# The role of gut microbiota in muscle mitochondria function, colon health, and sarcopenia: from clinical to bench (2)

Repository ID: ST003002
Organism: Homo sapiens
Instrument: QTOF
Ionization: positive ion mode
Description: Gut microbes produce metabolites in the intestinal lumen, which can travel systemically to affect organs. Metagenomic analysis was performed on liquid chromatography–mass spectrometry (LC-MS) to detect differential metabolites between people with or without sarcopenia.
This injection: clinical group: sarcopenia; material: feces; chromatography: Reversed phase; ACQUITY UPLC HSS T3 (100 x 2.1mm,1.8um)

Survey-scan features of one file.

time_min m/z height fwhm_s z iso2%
8.64 223.170 2.6e4 3 1 -
8.64 245.151 1.1e3 4 - -
8.69 454.293 1.0e4 3 1 -
8.69 476.274 2.9e3 4 1 -
8.70 443.351 1.4e3 18 1 -
8.71 501.354 1.6e3 14 1 -
8.73 400.342 1.8e3 7 1 -
8.76 349.235 1.3e3 4 - -
8.76 337.235 1.1e3 50 - -
8.77 496.340 3.8e3 3 - -
8.77 518.321 1.3e3 4 1 -
8.83 332.332 1.3e3 6 1 -
8.88 409.256 1.3e3 4 - -
8.89 369.263 2.1e3 3 1 -
8.97 426.357 1.9e3 6 - -
9.06 419.276 3.1e3 4 1 -
9.08 618.427 1.8e3 3 1 -
9.14 104.993 1.1e3 81 - -
9.25 326.378 3.2e3 6 1 -
9.25 295.227 1.1e3 4 - -
9.25 443.351 1.1e3 5 1 -
9.26 501.355 1.2e3 4 1 -
9.35 510.355 2.5e3 4 1 -
9.40 618.427 1.2e3 3 1 -
9.45 375.251 5.8e4 3 1 1
9.45 353.269 4.9e4 3 1 2
9.45 335.258 1.8e4 3 1 2
9.45 317.247 2.7e3 4 1 -
9.45 411.321 1.0e3 5 1 -
9.45 391.224 2.9e3 4 1 -
9.56 301.141 1.1e3 5 - -
9.56 149.023 1.0e3 5 - -
9.61 319.224 2.9e3 11 1 -
9.62 279.232 1.4e3 6 - -
9.72 429.318 2.6e3 4 1 12
9.75 324.290 5.0e3 3 1 -
9.75 364.282 3.0e3 2 1 -
9.75 428.372 1.1e3 7 1 -
9.81 345.238 2.0e3 7 1 -
9.84 265.253 9.8e2 4 - -
9.84 429.320 9.8e2 3 - -
9.84 323.256 3.7e3 3 1 -
9.85 283.263 6.4e3 4 1 -
9.85 501.354 1.3e3 5 1 -
9.87 553.280 1.0e3 3 1 -
9.91 185.115 2.7e3 38 - -
9.92 87.044 1.4e3 39 - -
9.93 597.391 3.2e3 11 - -
9.93 324.290 1.9e3 3 1 -
9.94 227.126 4.8e3 37 1 -
9.98 596.385 3.5e3 15 - -
9.98 553.279 1.4e3 4 1 -
10.06 600.467 1.2e3 7 1 -
10.08 455.334 2.5e3 6 1 -
10.09 321.240 5.6e3 4 1 -
10.09 343.222 2.0e3 4 1 -
10.09 299.258 1.6e3 4 - -
10.09 556.441 1.8e3 7 1 -
10.09 281.247 1.5e3 4 - -
10.13 512.415 2.1e3 7 1 -
10.14 468.389 2.3e3 7 1 -
10.17 424.363 1.7e3 7 - -
10.18 473.344 1.2e3 6 1 -
10.19 429.319 1.8e3 7 1 -
10.22 618.427 2.1e3 4 1 -
10.26 590.309 1.6e3 3 1 -
10.34 280.263 1.1e3 3 - -
10.35 441.298 2.1e3 4 1 -
10.38 383.279 2.6e3 3 1 -
10.38 423.272 1.4e3 3 - -
10.39 441.261 1.2e3 3 1 -
10.39 300.290 1.2e3 3 - -
10.46 618.427 1.9e3 3 - -
10.48 550.257 3.8e3 3 1 11
10.56 658.509 1.6e3 9 1 -
10.63 427.357 1.1e4 6 1 4
10.63 607.291 5.1e3 8 1 7
10.63 165.091 1.1e3 8 - -
10.63 445.368 3.1e4 7 1 4
10.63 614.483 2.7e3 9 1 -
10.63 575.412 1.0e3 7 1 -
10.64 618.427 1.6e3 5 - -
10.64 619.434 1.1e3 11 1 -
10.68 570.457 4.3e3 9 1 -
10.68 487.360 2.5e3 8 - -
10.70 531.387 1.4e3 9 1 -
10.71 526.431 5.3e3 8 1 -
10.72 560.368 1.1e3 11 - -
10.73 538.387 5.6e3 10 1 5
10.73 482.405 5.6e3 9 1 -
10.76 438.379 4.5e3 8 1 -
10.76 443.335 3.2e3 9 1 -
10.77 399.308 2.0e3 9 1 -
10.78 367.285 1.7e4 3 1 2
10.78 389.266 7.8e3 3 1 -
10.78 349.274 5.7e3 3 1 -
10.78 335.258 1.1e3 4 - -
10.78 394.353 2.7e3 9 1 -
10.83 256.264 1.1e3 3 - -
10.84 401.266 5.0e3 3 1 -
10.84 551.264 1.8e3 3 1 -
10.84 550.256 1.0e3 3 - -
10.85 301.252 1.4e3 3 - -
10.88 600.417 2.1e4 3 1 5
10.88 435.289 1.3e3 3 1 -
10.89 599.409 2.4e3 3 - -
10.94 531.274 1.5e3 3 1 -
10.98 637.303 9.9e2 3 - -
10.99 654.331 1.9e3 3 - -
11.03 600.417 9.1e3 3 1 7
11.03 599.409 1.0e3 4 - -
11.04 282.279 6.2e3 4 1 -
11.07 405.297 9.8e2 3 - -
11.07 567.296 2.7e3 3 1 -
11.12 369.297 1.7e3 3 - -
11.14 403.282 5.0e3 5 1 -
11.18 628.498 1.0e3 11 - -
11.19 452.394 2.0e3 11 - -
11.20 457.350 1.4e3 11 - -
11.20 596.385 1.0e3 4 1 -
11.21 297.279 1.6e3 4 - -
11.21 584.473 1.5e3 11 - -
11.22 408.368 1.4e3 11 - -
11.23 536.277 4.2e3 3 1 10
11.23 496.420 2.3e3 11 - -
11.23 540.447 2.2e3 11 - -
11.23 608.287 1.7e3 3 1 -
11.30 413.324 1.0e3 11 - -
11.34 447.347 1.1e4 5 1 3
11.34 469.329 4.9e3 6 1 -
11.42 227.125 1.6e3 17 - -
11.47 593.275 1.0e4 3 1 4
11.47 592.267 3.0e3 4 - -
11.53 425.305 1.4e4 6 1 3
11.53 445.367 1.4e3 5 1 -
11.54 427.357 4.4e3 4 1 -
11.54 485.360 2.6e3 3 1 -
11.56 447.287 1.7e4 4 1 3
11.57 338.342 6.9e3 5 1 -
11.61 227.126 1.0e3 4 - -
12.03 529.889 1.3e3 5 1 -
12.06 227.125 3.7e3 5 - -
12.06 185.115 2.6e3 4 - -
12.07 107.967 1.4e3 3 - -
12.07 80.948 1.2e3 2 - -
12.10 268.999 2.4e4 2 1 -
12.10 104.993 1.5e4 3 - -
12.10 186.995 7.4e3 3 - -
12.10 104.108 5.9e3 3 1 -
12.10 351.001 5.4e3 2 - -
12.10 433.004 5.0e3 2 - -
12.10 515.007 3.5e3 2 - -
12.10 284.972 5.6e3 2 - -
12.12 262.981 5.0e3 2 - -
12.12 344.984 3.2e3 2 - -
12.12 247.004 1.8e3 2 - -
12.14 180.978 5.7e3 15 - -
12.14 124.024 3.5e3 2 - -
12.14 322.990 3.1e3 2 - -
12.14 420.970 2.7e3 3 - -
12.14 282.013 1.3e3 2 - -
12.14 480.978 1.1e3 2 - -
12.14 82.998 9.8e2 2 - -
12.15 338.968 1.0e4 9 1 -
12.15 240.987 5.2e3 3 1 13
12.15 398.975 1.8e3 2 - -
12.15 556.964 9.8e2 3 - -
12.16 256.965 6.4e4 4 1 1
12.16 98.976 4.1e4 8 1 -
12.16 414.954 1.7e4 3 1 4
12.16 140.002 1.2e4 8 1 -
12.16 572.942 5.9e3 3 1 7
12.16 496.956 3.6e3 5 1 -
12.16 157.018 3.3e3 8 - -
12.16 297.991 2.7e3 5 - -
12.16 260.957 1.5e3 4 - -
12.16 730.930 1.5e3 3 - -
12.16 158.997 1.5e3 10 - -
12.16 432.926 1.3e3 4 - -
12.16 654.944 1.3e3 4 - -
12.16 315.006 1.3e3 4 - -
12.17 274.937 2.9e3 5 1 40
12.19 157.974 3.9e3 8 - -
12.20 159.970 1.2e3 8 - -
12.25 262.981 2.4e3 11 - -
12.34 104.993 1.0e3 11 - -
12.40 185.115 3.0e3 20 - -
12.41 87.044 1.0e3 10 - -
12.43 163.133 1.4e3 17 - -
12.49 256.964 1.8e3 11 - -
12.50 180.978 1.6e3 13 - -
12.80 136.922 1.2e3 24 - -
12.84 177.948 1.7e3 27 - -
12.94 144.982 1.1e3 32 - -
12.99 103.956 5.5e3 42 - -
13.00 105.954 2.3e3 42 - -
13.37 98.962 1.1e3 49 - -
